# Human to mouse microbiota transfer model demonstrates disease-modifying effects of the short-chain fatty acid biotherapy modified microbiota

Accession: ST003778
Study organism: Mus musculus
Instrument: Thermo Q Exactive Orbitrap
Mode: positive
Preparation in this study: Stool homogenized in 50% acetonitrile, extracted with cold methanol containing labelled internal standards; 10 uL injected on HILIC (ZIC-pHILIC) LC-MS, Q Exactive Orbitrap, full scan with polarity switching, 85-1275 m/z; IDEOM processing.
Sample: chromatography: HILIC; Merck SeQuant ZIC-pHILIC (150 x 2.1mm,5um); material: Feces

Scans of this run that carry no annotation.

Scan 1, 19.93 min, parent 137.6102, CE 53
56.965 / 1.000, 58.065 / 0.171, 59.073 / 0.037, 60.045 / 0.017, 60.081 / 0.010, 74.976 / 0.014, 80.050 / 0.017, 82.065 / 0.020, 83.049 / 0.015, 84.081 / 0.028
94.065 / 0.020, 96.957 / 0.057, 97.991 / 0.050, 100.076 / 0.022, 101.060 / 0.016, 111.092 / 0.011, 115.109 / 0.025, 116.002 / 0.039, 118.086 / 0.025, 121.040 / 0.020
122.084 / 0.010, 136.097 / 0.045

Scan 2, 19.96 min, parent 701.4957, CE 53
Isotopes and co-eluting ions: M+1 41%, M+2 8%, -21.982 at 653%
56.050 / 0.022, 58.059 / 0.017, 70.065 / 0.059, 77.940 / 0.021, 77.944 / 0.050, 78.055 / 0.022, 84.081 / 0.039, 149.971 / 0.022, 151.192 / 0.025, 169.051 / 0.022
187.075 / 0.022, 310.102 / 0.020, 701.494 / 1.000

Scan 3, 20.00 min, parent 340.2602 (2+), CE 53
67.054 / 0.092, 82.065 / 0.127, 83.086 / 0.208, 84.081 / 0.914, 100.112 / 1.000, 110.060 / 0.121, 111.044 / 0.137, 128.071 / 0.101, 130.086 / 0.187, 163.644 / 0.115
182.154 / 0.319, 209.165 / 0.200, 210.150 / 0.568, 212.129 / 0.449, 213.179 / 0.207, 227.176 / 0.387, 276.728 / 0.837, 277.230 / 0.347, 296.187 / 0.157, 326.281 / 0.120
331.255 / 0.181, 331.757 / 0.090, 340.260 / 0.663, 342.210 / 0.281, 343.307 / 0.445, 344.310 / 0.115, 452.361 / 0.245, 453.357 / 0.098

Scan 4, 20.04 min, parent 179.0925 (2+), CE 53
56.965 / 0.847, 68.050 / 0.122, 69.034 / 0.211, 72.045 / 0.478, 84.081 / 0.121, 94.065 / 0.139, 95.061 / 0.227, 96.044 / 0.405, 96.068 / 0.218, 97.029 / 0.129
97.991 / 0.210, 107.060 / 0.170, 109.076 / 0.657, 116.002 / 0.184, 121.076 / 0.146, 126.103 / 0.115, 133.076 / 0.115, 134.097 / 0.350, 135.092 / 0.350, 144.066 / 0.498
147.092 / 0.119, 149.108 / 0.286, 161.108 / 0.251, 162.077 / 1.000, 168.113 / 0.136, 284.161 / 0.135, 286.140 / 0.812, 328.151 / 0.418

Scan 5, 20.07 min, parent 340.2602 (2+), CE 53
55.055 / 0.090, 82.065 / 0.138, 83.086 / 0.213, 84.081 / 0.740, 100.112 / 1.000, 110.060 / 0.117, 111.044 / 0.152, 128.071 / 0.141, 130.087 / 0.188, 163.644 / 0.103
182.154 / 0.354, 209.165 / 0.240, 210.150 / 0.597, 212.129 / 0.314, 213.179 / 0.256, 227.176 / 0.397, 227.677 / 0.083, 276.728 / 0.880, 277.230 / 0.292, 296.186 / 0.162
326.282 / 0.116, 331.254 / 0.196, 331.756 / 0.094, 340.260 / 0.723, 343.307 / 0.512, 344.310 / 0.105, 452.361 / 0.273, 453.354 / 0.101

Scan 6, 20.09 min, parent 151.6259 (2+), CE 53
56.050 / 0.011, 58.065 / 0.675, 59.073 / 0.387, 60.077 / 0.015, 60.081 / 0.062, 67.055 / 0.013, 70.065 / 0.009, 72.081 / 0.018, 74.060 / 0.054, 84.081 / 0.079
86.097 / 0.008, 95.061 / 0.008, 108.045 / 0.008, 109.076 / 0.047, 114.128 / 0.078, 122.072 / 0.010, 126.055 / 0.008, 128.623 / 0.107, 129.125 / 0.015, 132.102 / 0.013
134.061 / 0.014, 137.095 / 0.021, 140.107 / 0.011, 150.112 / 0.032, 151.626 / 1.000, 168.150 / 0.008, 199.145 / 0.009, 199.181 / 0.011

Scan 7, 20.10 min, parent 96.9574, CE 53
56.965 / 1.000, 74.976 / 0.011

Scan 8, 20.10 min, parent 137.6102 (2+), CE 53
56.965 / 1.000, 58.065 / 0.537, 59.069 / 0.018, 59.073 / 0.112, 60.081 / 0.032, 80.050 / 0.015, 82.065 / 0.018, 84.081 / 0.091, 86.078 / 0.011, 94.065 / 0.015
96.957 / 0.043, 97.991 / 0.067, 100.112 / 0.010, 111.092 / 0.017, 114.607 / 0.566, 115.109 / 0.080, 116.002 / 0.026, 117.102 / 0.015, 118.086 / 0.021, 121.040 / 0.020
122.084 / 0.012, 137.610 / 0.642, 139.123 / 0.194, 183.149 / 0.013, 229.155 / 0.017

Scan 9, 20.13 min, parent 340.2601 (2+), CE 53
82.065 / 0.128, 83.086 / 0.192, 84.081 / 0.826, 100.076 / 0.082, 100.112 / 1.000, 110.060 / 0.106, 111.044 / 0.152, 128.071 / 0.106, 130.087 / 0.211, 163.644 / 0.098
182.155 / 0.345, 209.165 / 0.214, 210.150 / 0.534, 211.153 / 0.111, 212.129 / 0.320, 213.179 / 0.235, 227.176 / 0.354, 276.728 / 0.651, 277.230 / 0.272, 296.186 / 0.119
326.281 / 0.118, 331.255 / 0.147, 340.260 / 0.500, 342.209 / 0.307, 343.307 / 0.442, 344.311 / 0.102, 452.361 / 0.229, 453.355 / 0.104

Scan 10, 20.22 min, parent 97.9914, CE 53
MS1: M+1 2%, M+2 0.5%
56.965 / 1.000, 74.975 / 0.011

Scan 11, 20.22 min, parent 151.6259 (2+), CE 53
58.065 / 0.747, 59.073 / 0.401, 60.077 / 0.016, 60.081 / 0.068, 67.054 / 0.015, 72.081 / 0.017, 74.060 / 0.051, 84.081 / 0.069, 86.096 / 0.011, 100.094 / 0.008
114.128 / 0.082, 128.623 / 0.122, 129.125 / 0.021, 140.107 / 0.013, 151.626 / 1.000, 199.145 / 0.008, 199.181 / 0.011

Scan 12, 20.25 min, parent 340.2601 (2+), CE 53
55.054 / 0.075, 82.065 / 0.113, 83.086 / 0.199, 84.081 / 0.865, 100.112 / 1.000, 110.060 / 0.099, 111.044 / 0.146, 128.071 / 0.127, 130.087 / 0.293, 163.644 / 0.086
182.154 / 0.314, 209.165 / 0.205, 210.150 / 0.551, 212.128 / 0.114, 213.178 / 0.270, 213.681 / 0.078, 227.176 / 0.330, 276.728 / 0.734, 277.230 / 0.324, 326.280 / 0.109
331.255 / 0.182, 331.756 / 0.102, 340.260 / 0.717, 342.204 / 0.451, 343.307 / 0.419, 344.311 / 0.105, 452.360 / 0.245, 453.352 / 0.090
